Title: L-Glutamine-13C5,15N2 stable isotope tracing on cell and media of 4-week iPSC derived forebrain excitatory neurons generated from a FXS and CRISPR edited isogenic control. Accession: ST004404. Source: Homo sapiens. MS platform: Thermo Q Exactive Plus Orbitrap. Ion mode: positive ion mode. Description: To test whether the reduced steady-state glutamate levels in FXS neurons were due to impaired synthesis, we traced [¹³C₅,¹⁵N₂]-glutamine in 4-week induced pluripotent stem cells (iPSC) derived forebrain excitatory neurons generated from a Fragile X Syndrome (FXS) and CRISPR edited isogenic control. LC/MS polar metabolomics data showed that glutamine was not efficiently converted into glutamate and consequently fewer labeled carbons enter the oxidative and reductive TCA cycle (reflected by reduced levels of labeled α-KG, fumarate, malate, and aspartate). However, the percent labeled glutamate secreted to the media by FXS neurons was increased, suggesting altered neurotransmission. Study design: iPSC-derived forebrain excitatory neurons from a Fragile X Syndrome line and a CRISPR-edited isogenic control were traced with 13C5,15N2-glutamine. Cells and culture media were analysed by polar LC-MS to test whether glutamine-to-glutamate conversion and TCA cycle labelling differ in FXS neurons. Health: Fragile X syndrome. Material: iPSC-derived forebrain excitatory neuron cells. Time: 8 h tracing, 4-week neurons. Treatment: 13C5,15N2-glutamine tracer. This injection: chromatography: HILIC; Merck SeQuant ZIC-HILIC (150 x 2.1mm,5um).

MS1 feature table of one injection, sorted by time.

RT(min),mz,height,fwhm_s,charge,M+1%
7.81,89.055,6.6e5,11,-,-
7.81,262.108,5.9e5,17,-,-
7.81,122.081,5.8e5,10,-,-
7.81,291.119,4.7e5,17,-,-
7.81,259.140,4.1e5,13,-,-
7.81,251.120,2.7e5,17,-,-
7.81,89.108,2.4e5,35,-,-
7.81,175.119,2.2e5,27,-,-
7.81,306.062,2.0e5,17,-,-
7.83,279.115,6.8e5,14,-,-
7.83,130.086,5.1e5,27,-,-
7.83,132.081,3.6e5,11,-,-
7.83,338.110,2.7e5,10,-,-
7.86,285.083,3.4e5,18,-,-
7.86,313.129,3.2e5,11,-,-
7.86,273.108,2.7e5,18,-,-
7.86,316.326,2.4e5,11,-,-
7.86,184.097,2.2e5,14,-,-
7.86,167.065,1.4e5,11,-,-
7.88,133.074,7.9e5,11,-,-
7.88,290.076,5.3e5,11,-,-
7.88,311.130,3.7e5,11,-,-
7.88,110.067,3.6e5,11,-,-
7.88,267.579,2.4e5,17,-,-
7.88,72.045,1.6e5,34,-,-
7.88,128.082,1.1e5,14,-,-
7.91,220.557,9.0e5,11,-,-
7.91,97.029,7.5e5,17,-,-
7.91,280.093,5.8e5,13,-,-
7.91,156.066,5.2e5,13,-,-
7.91,110.076,5.0e5,14,-,-
7.91,312.126,2.8e5,17,-,-
7.91,154.059,2.6e5,7,-,-
7.91,124.024,2.6e5,11,-,-
7.91,281.030,2.6e5,27,-,-
7.91,109.029,2.6e5,11,-,-
7.91,142.134,2.3e5,38,-,-
7.91,181.090,2.1e5,28,-,-
7.91,97.041,1.9e5,16,-,-
7.93,200.044,7.1e5,11,-,-
7.93,212.569,6.9e5,8,-,-
7.93,138.103,5.7e5,24,-,-
7.93,91.053,5.6e5,11,-,-
7.93,145.050,5.5e5,30,-,-
7.93,316.082,4.5e5,17,-,-
7.93,313.137,4.4e5,20,-,-
7.93,377.185,3.8e5,11,-,-
7.93,182.093,3.8e5,28,-,-
7.93,312.140,3.7e5,20,-,-
7.93,151.039,3.5e5,17,-,-
7.93,209.033,3.1e5,13,-,-
7.93,376.112,2.9e5,6,-,-
7.93,394.175,1.9e5,6,-,-
7.93,101.108,1.8e5,8,-,-
7.95,504.189,9.0e5,25,-,-
7.95,314.133,6.9e5,14,-,-
7.95,81.045,5.6e5,21,-,-
7.95,282.087,5.5e5,10,-,-
7.95,294.068,5.0e5,11,-,-
7.95,204.087,4.7e5,30,-,-
7.95,184.046,4.7e5,13,-,-
7.95,94.046,3.4e5,10,-,-
7.95,163.060,3.2e5,16,-,-
7.95,253.023,2.7e5,11,-,-
7.95,135.073,2.3e5,7,-,-
7.95,290.577,2.0e5,10,-,-
7.95,73.085,1.3e5,8,-,-
7.98,385.150,9.4e5,11,-,-
7.98,89.068,9.1e5,11,-,-
7.98,314.146,9.1e5,21,-,-
7.98,85.029,8.2e5,8,-,-
7.98,198.087,7.2e5,17,-,-
7.98,316.170,6.0e5,20,-,-
7.98,127.039,5.9e5,11,-,-
7.98,311.123,5.8e5,20,-,-
7.98,143.050,5.7e5,7,-,-
7.98,297.091,5.6e5,14,-,-
7.98,131.066,5.1e5,8,-,-
7.98,135.080,4.2e5,8,-,-
7.98,367.066,3.8e5,16,-,-
7.98,316.319,3.7e5,18,-,-
7.98,102.034,3.1e5,11,-,-
7.98,503.192,3.1e5,23,-,-
7.98,194.118,2.9e5,38,-,-
7.98,94.063,2.6e5,8,-,-
7.98,81.034,2.5e5,23,-,-
7.98,238.119,2.4e5,11,-,-
8.00,232.111,9.5e5,20,-,-
8.00,112.087,9.2e5,23,-,-
8.00,337.118,7.3e5,24,-,-
8.00,156.063,6.2e5,14,-,-
8.00,337.126,4.5e5,18,-,-
8.00,96.045,3.7e5,113,-,-
8.00,156.139,3.6e5,14,-,-
8.00,411.197,3.4e5,7,-,-
8.00,181.028,2.9e5,30,-,-
8.00,218.080,2.8e5,8,-,-
8.00,259.094,2.8e5,8,-,-
8.00,217.129,2.7e5,6,-,-
8.00,84.064,2.4e5,13,-,-
